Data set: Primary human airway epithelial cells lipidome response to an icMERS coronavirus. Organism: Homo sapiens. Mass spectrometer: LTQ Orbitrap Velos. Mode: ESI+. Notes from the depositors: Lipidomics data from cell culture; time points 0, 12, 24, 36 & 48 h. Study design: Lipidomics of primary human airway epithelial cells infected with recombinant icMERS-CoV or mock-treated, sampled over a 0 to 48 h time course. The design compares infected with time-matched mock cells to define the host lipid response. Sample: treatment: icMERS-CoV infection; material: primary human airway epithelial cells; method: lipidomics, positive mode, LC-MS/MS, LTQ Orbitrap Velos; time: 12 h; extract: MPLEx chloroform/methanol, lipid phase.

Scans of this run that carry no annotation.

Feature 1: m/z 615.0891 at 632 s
# WEAK, up to 15%
606.5930 598.5044 585.4332 582.2564 579.7380 572.8993 571.2126 557.3947 555.4930 541.3163 539.4944 538.5347 527.3221 503.4871 502.6995 501.4414 495.4756 481.2139 476.4805 475.5460 454.5031 441.3169 399.1681 390.4278 367.3336 359.2495 358.1372 357.1640 356.0901 355.1618 297.1779 140.1462
# MEDIUM, 15 to 50%
597.4473 596.4459 376.2024
# STRONG, over 50%
240.0892

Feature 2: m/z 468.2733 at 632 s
# WEAK, up to 15%
388.1870 224.1749 221.1818 213.9183 200.9292 184.8952 135.9337 126.1057 124.9054 123.0808 106.8993 94.1164 94.0996
# MEDIUM, 15 to 50%
410.2185 390.2011 380.0980 333.1339 332.1337 185.1527
# STRONG, over 50%
436.1615 334.1381

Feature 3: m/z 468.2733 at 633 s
# WEAK, up to 15%
459.3478 452.0877 434.4702 433.4282 409.4577 408.3313 407.4385 388.2892 387.2858 384.2917 381.3329 380.2634 379.2508 368.4250 367.3083 363.3664 347.3003 338.3659 325.3811 296.3223 284.1676 275.2177 213.1616 201.1982 139.1525
# MEDIUM, 15 to 50%
449.3700 423.3250 412.1400 411.1625 405.3003 390.3881 389.7722
# STRONG, over 50%
451.2952 450.3422 436.2421 410.3714

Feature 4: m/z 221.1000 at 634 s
# WEAK, up to 15%
203.9322 193.9798 180.0841 177.1906 165.8293 150.1327 149.1610 147.1882 138.9835 137.1167 134.9813 133.1194 129.1326 127.0985 125.0597 111.0967 107.0750 95.1298
# MEDIUM, 15 to 50%
193.2276 179.1571 165.1645 161.0751 143.0202 118.1202
# STRONG, over 50%
203.1699

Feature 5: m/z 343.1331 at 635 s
# WEAK, up to 15%
325.1484 249.0641
# MEDIUM, 15 to 50%
221.0695 104.9866
# STRONG, over 50%
240.2354 223.0608

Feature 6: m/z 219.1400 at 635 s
# WEAK, up to 15%
202.0533 178.0166 177.1855 175.1412 159.1147 157.1994 141.0338 135.1313 123.1609 107.1455
# MEDIUM, 15 to 50%
163.1364 149.1467 91.0999
# STRONG, over 50%
201.1369

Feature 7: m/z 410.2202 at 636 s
# WEAK, up to 15%
379.2871 377.2504 375.3320 374.3893 366.4413 365.3926 363.3659 354.2220 351.2612 350.2933 337.3196 336.2949 331.3393 327.3219 326.0203 309.1776 308.3327 290.2003 288.2459 280.2139 259.2303 243.2009 233.1318 225.1665 223.1726 221.2026 220.2101 209.2523 123.1607 121.0925 105.0452
# MEDIUM, 15 to 50%
393.2218 391.3584 378.2332 332.1779
# STRONG, over 50%
392.3013

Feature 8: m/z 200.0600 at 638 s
# WEAK, up to 15%
172.1779 171.1284 164.1715 163.1785 154.1768 153.0544 141.0099 140.1127 102.1391
# MEDIUM, 15 to 50%
182.1357 159.0022 139.1363
# STRONG, over 50%
158.1218

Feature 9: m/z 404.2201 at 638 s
# WEAK, up to 15%
386.2799 386.2070 340.1796 333.2403 320.1963 320.1675 302.1849 284.1156 282.1502 251.1627 234.1261 200.0577 159.8213 146.0597 145.0652 123.0800 106.9015 105.0692 91.0539
# MEDIUM, 15 to 50%
292.2021 105.0335
# STRONG, over 50%
376.2593

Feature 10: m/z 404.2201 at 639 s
# WEAK, up to 15%
387.2496 369.3252 359.2994 341.2264 320.3911 302.2958
# MEDIUM, 15 to 50%
386.2906
# STRONG, over 50%
376.3335

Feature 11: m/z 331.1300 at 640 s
# WEAK, up to 15%
316.2096 314.3836 312.3373 303.2622 301.1414 296.1603 295.2141 289.2670 285.3343 273.2884 270.8894 257.1783 255.0709 253.0548 247.1948 243.1934 227.0963 209.1281 203.1394 181.0502 149.1303 101.1296 83.0919
# MEDIUM, 15 to 50%
313.1858 231.0748 211.1574 174.9898
# STRONG, over 50%
275.0543

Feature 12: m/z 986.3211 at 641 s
# WEAK, up to 15%
969.3522 957.4857 956.4440 924.6586 924.0571 917.4397 912.6616 898.9865 897.9745 891.4778 886.5876 846.6364 841.6418 833.5752 830.6028 829.5815 815.6505 799.6049 761.6102 720.1923 698.6062 689.5544 662.6818 659.4861 633.3093 599.3673 581.3774 547.5536 408.2715 355.2015 319.1141
# MEDIUM, 15 to 50%
968.3823 603.7966
# STRONG, over 50%
942.3353 410.1996 409.2792
